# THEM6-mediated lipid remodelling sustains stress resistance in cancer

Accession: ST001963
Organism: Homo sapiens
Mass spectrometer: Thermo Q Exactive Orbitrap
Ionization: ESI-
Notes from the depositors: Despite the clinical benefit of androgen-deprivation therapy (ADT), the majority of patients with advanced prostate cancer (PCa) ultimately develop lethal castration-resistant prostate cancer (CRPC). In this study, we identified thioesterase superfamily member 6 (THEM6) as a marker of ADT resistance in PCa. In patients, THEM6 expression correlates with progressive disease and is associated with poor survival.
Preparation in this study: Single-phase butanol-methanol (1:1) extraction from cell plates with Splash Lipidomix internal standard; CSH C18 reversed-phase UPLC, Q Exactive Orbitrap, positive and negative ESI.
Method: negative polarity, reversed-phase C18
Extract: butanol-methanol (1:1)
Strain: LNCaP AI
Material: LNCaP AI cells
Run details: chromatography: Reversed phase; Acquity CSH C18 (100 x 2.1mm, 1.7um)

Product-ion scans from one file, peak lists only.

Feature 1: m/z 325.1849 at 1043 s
91.3241;5.5
132.1979;1.0
183.0121;3.6
325.1848;100.0

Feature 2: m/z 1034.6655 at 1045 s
200.8357;70.5
233.9963;77.3
415.7923;81.6
448.2290;86.6
558.6560;100.0

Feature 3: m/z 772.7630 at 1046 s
78.9592;12.1
96.9697;37.4
176.9363;19.8
194.9463;18.4
198.9206;13.8
289.7313;9.9
328.1491;9.3
340.8595;10.4
424.7968;67.7
437.9837;9.2
442.8095;100.0
460.8174;72.0
478.8286;91.7
522.7734;13.6
540.7830;12.2
576.8112;16.7
642.8746;11.8
703.3613;10.5

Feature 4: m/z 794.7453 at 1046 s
60.8892;11.5
78.9590;17.8
104.8846;12.0
124.8589;13.3
464.7884;53.4
482.8060;20.0
500.8095;17.6
526.7445;78.1
544.7546;100.0
562.7709;62.5
578.1249;18.0
580.7759;74.2
598.7873;32.3

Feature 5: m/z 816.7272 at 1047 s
78.9593;16.1
96.9692;20.3
269.0177;18.2
356.1914;20.4
390.8573;19.6
461.7911;17.2
541.5655;21.4
548.7282;32.4
566.7392;100.0
584.7559;34.6
602.7631;26.3
782.5351;21.0

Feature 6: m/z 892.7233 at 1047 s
67.9713;17.0
96.9700;39.2
107.9704;18.8
155.8454;24.7
198.9173;24.7
544.7574;80.2
562.7657;34.4
580.7779;36.4
598.7842;100.0

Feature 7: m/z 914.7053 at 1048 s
127.9052;27.5
130.0833;22.6
221.8616;25.8
277.8939;25.4
390.4192;29.5
548.7238;34.2
566.7385;100.0
602.7592;59.6
620.7740;45.1
646.7096;36.5
700.7336;33.4
706.4216;26.6

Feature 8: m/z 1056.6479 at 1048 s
110.0420;47.5
151.9052;50.1
154.9791;52.7
233.8977;51.2
500.4239;60.9
543.9434;58.5
646.9534;64.0
668.6077;57.4
690.6634;100.0
978.8610;64.9

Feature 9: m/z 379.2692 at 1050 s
90.9512;73.4
139.0070;100.0
236.9910;72.4
306.3277;77.1

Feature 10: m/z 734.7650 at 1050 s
56.9579;12.5
61.0072;16.1
64.8991;14.0
78.9586;24.6
96.9696;100.0
194.9485;20.0
216.9296;18.3
294.9675;15.0
374.6920;16.8
559.2777;17.6

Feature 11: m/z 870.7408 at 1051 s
71.9025;45.1
158.1958;52.9
442.8084;97.8
460.8168;100.0
478.8315;85.9
547.5488;67.6
576.8075;64.3

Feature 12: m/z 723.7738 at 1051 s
52.8971;15.7
62.0560;16.4
78.9587;17.7
84.0067;18.5
96.9697;100.0
186.1699;21.0
216.9296;21.6
302.9034;23.1

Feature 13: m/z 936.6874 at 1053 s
247.9214;69.0
350.8256;72.3
434.2814;73.4
601.9553;77.2
650.6732;78.0
686.6956;100.0

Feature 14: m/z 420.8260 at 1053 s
80.9648;100.0
199.7736;18.4
305.3313;20.5

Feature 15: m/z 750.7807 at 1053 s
96.9697;15.4
179.2097;11.0
188.9472;9.8
194.9468;23.2
197.8063;11.6
216.9287;17.9
229.9208;10.0
248.9671;13.0
300.3013;13.0
318.8766;14.6
383.7573;14.2
402.8140;14.2
420.8243;68.8
438.8379;39.8
456.8476;100.0
614.4175;12.2

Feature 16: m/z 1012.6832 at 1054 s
86.0533;48.1
142.0753;47.4
153.1394;47.0
408.3587;57.5
566.7357;75.7
584.7427;71.8
634.8903;68.1
700.7405;100.0
718.7495;83.4
789.3975;56.9

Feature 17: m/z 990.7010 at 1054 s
121.9287;18.9
246.7997;20.5
517.9015;18.4
544.7530;32.9
562.7711;24.8
573.8782;21.8
580.7754;24.8
598.7872;100.0

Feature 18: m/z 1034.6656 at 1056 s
97.9786;76.3
178.8274;81.8
185.9639;79.2
191.8195;83.1
303.9290;87.6
393.9085;91.7
603.4962;84.0
616.8604;100.0
651.2239;90.5
668.6861;94.3
672.9938;83.6
692.7606;80.5
704.7014;97.8
722.7256;98.4

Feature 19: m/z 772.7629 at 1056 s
72.8961;8.1
96.9698;19.9
176.9363;14.6
190.9834;8.6
194.9462;10.1
216.9281;9.7
340.8588;11.4
398.3506;8.5
424.7965;47.2
442.8076;86.7
460.8189;100.0
478.8304;78.2
479.7987;10.1
508.4772;11.5
522.7733;14.5
576.8011;15.2

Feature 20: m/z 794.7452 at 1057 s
90.9657;14.9
96.9698;64.8
113.1308;12.7
216.9283;19.7
295.3615;13.0
316.1461;13.0
424.7977;16.7
442.8064;23.5
464.7905;57.0
482.7967;26.5
526.7490;100.0
544.7574;96.7
545.7604;15.8
562.7692;70.6
580.7780;78.0
598.7919;51.8

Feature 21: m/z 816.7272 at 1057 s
74.9327;40.4
91.0537;35.0
96.9700;77.1
183.1151;42.6
185.8822;44.0
200.9046;52.4
460.4935;53.6
538.6594;47.0
548.7274;53.2
566.7398;73.7
584.7512;100.0
602.7602;77.1
605.2867;45.5
628.6912;65.2
646.7068;41.3
664.7101;64.1
699.4545;53.8
719.5870;49.6

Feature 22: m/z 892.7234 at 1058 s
281.8868;26.1
526.7471;34.4
544.7550;99.5
562.7665;41.1
580.7762;86.8
598.7877;100.0

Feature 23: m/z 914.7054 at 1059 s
65.0478;22.2
78.9592;24.0
96.9694;100.0
566.7409;57.8
584.7474;84.7
602.7598;32.8
620.7721;37.8
646.7014;33.0

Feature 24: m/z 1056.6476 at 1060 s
124.9238;80.3
132.8939;74.7
141.9188;77.0
232.9046;88.6
541.5175;91.1
1034.5482;100.0

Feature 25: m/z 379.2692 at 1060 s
101.0594;51.4
101.9198;41.3
139.0071;100.0
215.0920;43.4
276.7125;55.9

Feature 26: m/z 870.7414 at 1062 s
91.0718;40.5
96.9696;81.1
124.9771;43.0
262.8574;51.0
442.8077;66.6
460.8200;100.0
478.8297;82.2
576.8090;79.1

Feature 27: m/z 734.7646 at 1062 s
96.9697;100.0
109.1483;12.3
176.9355;19.5
185.2376;14.1
198.9176;19.6
216.9294;15.4
275.2209;15.9
356.8079;14.3
372.1139;16.7
419.9639;15.7

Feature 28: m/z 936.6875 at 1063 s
419.8421;31.6
599.0471;28.8
668.6900;100.0
704.7020;42.8
718.2130;29.2
722.7142;40.4
758.1045;28.9
772.6797;37.0
829.9497;32.4
856.5123;32.9

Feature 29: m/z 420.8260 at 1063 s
63.0483;44.8
80.9648;100.0
192.1862;56.7
282.8547;61.0
283.0529;57.1

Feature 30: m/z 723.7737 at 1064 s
96.9695;100.0
139.0692;24.6
176.9361;53.0
194.9464;49.0
381.9641;23.8

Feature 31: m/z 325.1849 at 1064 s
176.0918;1.1
183.0115;1.3
197.7932;1.1
299.7749;1.0
325.1849;100.0

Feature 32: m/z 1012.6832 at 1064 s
230.2879;57.5
511.6633;74.6
620.7781;76.6
718.7469;100.0
804.3145;71.0

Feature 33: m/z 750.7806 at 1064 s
72.0813;10.9
96.9699;18.9
104.9726;10.7
111.9776;11.6
164.9930;11.0
176.9362;17.4
194.9466;15.7
318.8784;20.2
372.6852;13.0
420.8248;72.5
438.8363;25.6
450.2464;13.6
456.8474;100.0
589.9415;13.4

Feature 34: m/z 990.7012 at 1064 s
87.0924;24.7
188.2271;23.1
246.1729;29.2
432.7068;30.2
481.1467;28.5
538.7075;25.4
562.7711;29.9
598.7874;100.0
652.7117;26.7

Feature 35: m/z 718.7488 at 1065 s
54.8906;75.3
371.9761;97.7
394.1985;98.5
589.7353;100.0

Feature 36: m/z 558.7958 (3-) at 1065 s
143.1442;44.5
176.8599;60.0
192.5704;50.7
196.9095;59.3
230.4587;73.4
239.0255;68.6
241.6414;66.7
402.8143;81.5
424.1426;78.9
424.7941;99.2
470.0203;93.4
486.7721;100.0
551.2638;88.5
841.8471;81.0
846.3882;91.5
1329.2454;98.5

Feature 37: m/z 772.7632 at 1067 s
54.9044;7.9
60.9911;8.2
61.0649;8.3
96.9697;54.0
176.9361;17.7
177.2255;9.0
194.9476;14.0
325.9066;9.4
420.8268;13.6
424.7957;45.1
442.8081;92.6
460.8189;100.0
478.8281;81.9
514.1224;10.4
522.7769;16.1
540.7842;15.1
558.8030;14.7
576.8083;11.2

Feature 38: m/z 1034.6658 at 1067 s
79.0615;69.7
169.9202;75.3
208.2007;87.8
318.9858;88.0
321.0156;73.0
472.2081;96.1
680.9033;100.0

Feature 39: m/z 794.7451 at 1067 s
78.9587;12.5
87.9111;11.7
96.9699;76.9
100.1155;10.7
101.9447;12.7
198.9186;16.4
289.0873;12.4
424.7989;15.4
425.4203;13.9
442.8060;18.4
461.5284;12.1
464.7868;13.3
526.7476;100.0
544.7576;93.1
550.1464;11.8
562.7688;48.9
580.7718;35.7
598.7873;23.5

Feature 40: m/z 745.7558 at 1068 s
78.9587;29.7
88.0823;16.7
92.9887;16.5
96.9699;100.0
194.9477;16.9
216.9286;32.3
236.2909;16.5
621.2340;19.4
736.9185;16.9

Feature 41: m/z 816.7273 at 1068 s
69.9153;22.6
96.9699;89.1
198.9193;22.9
202.1243;24.1
316.6743;21.9
548.7254;45.7
566.7368;100.0
584.7490;51.2
602.7573;45.9
628.6949;30.9

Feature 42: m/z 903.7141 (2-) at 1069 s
155.3050;54.4
176.9380;58.7
276.9905;63.3
641.5271;94.0
649.7670;86.0
701.5694;96.9
1289.0024;100.0

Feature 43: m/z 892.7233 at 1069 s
96.9696;80.1
193.7978;17.4
194.9469;21.4
255.1460;19.0
464.7889;16.9
486.8965;18.1
526.7454;23.2
542.3119;19.4
544.7562;31.2
562.7678;30.6
580.7759;100.0
598.7913;76.4
644.8585;20.3
656.0506;23.5

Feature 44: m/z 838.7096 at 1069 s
498.0586;99.0
534.3140;93.1
693.5948;87.9
790.4042;100.0

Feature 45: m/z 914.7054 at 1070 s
78.9586;22.9
80.9504;22.2
88.0587;21.4
96.9695;100.0
198.9180;28.7
265.8889;29.5
459.1739;27.5
507.4789;34.2
566.7374;58.0
584.7524;45.1
602.7628;36.0
620.7710;44.7
782.8625;32.5
797.0954;31.7

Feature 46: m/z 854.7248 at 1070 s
72.8774;17.0
78.9587;18.3
96.9697;100.0
151.0775;16.4
176.9360;22.0
198.9183;67.6
216.9294;26.1
306.2902;18.8
450.8059;20.9
687.0912;18.8

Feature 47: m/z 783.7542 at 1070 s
96.9696;100.0
176.9361;46.6
183.8511;13.6
193.9795;12.7
194.9473;46.4
198.9180;20.5
394.2292;15.0
408.1092;14.8

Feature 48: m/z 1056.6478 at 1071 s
78.9588;67.3
156.8734;62.5
194.1152;81.1
430.1157;83.4
690.6714;100.0
941.9843;83.3
972.6064;70.1

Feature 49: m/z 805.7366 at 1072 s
78.9587;20.8
96.9695;100.0
101.0400;12.5
129.9131;13.3
177.9291;14.3
194.9457;18.6
198.9178;27.5
233.2107;14.3
390.6959;14.1
423.3470;14.2
698.9489;16.2
754.9651;16.5

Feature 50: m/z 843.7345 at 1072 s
87.0599;11.1
96.9695;100.0
176.9363;22.4
194.9461;19.9
198.9168;19.2
216.9285;19.2
736.5930;13.3

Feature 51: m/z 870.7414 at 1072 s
96.9695;100.0
173.9809;38.7
194.9473;48.5
238.1828;41.9
267.8722;48.1
442.8046;54.5
460.8165;65.1
470.7755;49.6
478.8316;61.7
507.7791;53.5
540.0994;48.6
828.1594;46.3

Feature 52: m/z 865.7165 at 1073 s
78.9587;18.8
96.9696;100.0
170.9646;15.5
198.9191;33.0
216.9285;23.5
286.7857;16.3
344.2418;14.9
516.2511;15.9
776.8581;17.0
814.6937;16.2

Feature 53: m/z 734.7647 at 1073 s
53.9110;6.3
78.9587;12.9
96.9699;100.0
176.9358;34.2
194.9462;30.2
216.9283;29.1

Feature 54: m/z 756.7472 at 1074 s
78.9587;14.4
96.9697;100.0
120.1472;7.2
176.9363;9.8
198.9182;31.5
216.9281;31.3
222.8791;8.8
719.2912;8.6

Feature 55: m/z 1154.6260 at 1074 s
90.9594;63.0
100.1219;57.4
350.7223;60.9
540.0344;82.9
690.6756;100.0
700.6830;65.3

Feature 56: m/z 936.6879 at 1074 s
72.9752;19.1
78.9588;33.2
84.0028;19.9
92.0268;20.2
96.9695;38.6
190.1162;22.3
198.9166;32.2
208.9519;20.5
225.1095;18.3
425.2175;24.0
588.7195;32.9
668.6867;48.9
686.6997;100.0
704.7091;47.6
722.7214;40.7
833.4932;27.2
920.2890;24.0

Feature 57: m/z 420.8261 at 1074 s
57.9594;70.9
72.9094;82.2
80.9651;100.0
289.0282;90.9

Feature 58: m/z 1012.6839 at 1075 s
90.9791;56.7
96.9697;100.0
114.9385;51.9
198.9183;59.4
556.0532;59.3
620.7760;59.4
718.7430;82.8

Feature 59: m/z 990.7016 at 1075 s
78.9588;28.1
96.9697;100.0
106.1285;22.4
130.0365;23.0
199.8700;21.4
212.0159;24.1
238.0572;34.1
263.3268;23.9
448.4212;29.6
544.7539;31.0
562.7673;33.6
598.7921;52.8
659.1508;29.6
787.5959;26.2

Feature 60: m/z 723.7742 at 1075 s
92.0301;9.2
96.9698;100.0
111.0677;10.4
176.9357;25.1
194.9465;65.3
194.9628;12.1
195.9013;10.0
198.9176;17.7
216.9281;17.1
247.1720;10.7
473.2033;12.5
532.4621;13.0
690.4987;11.8
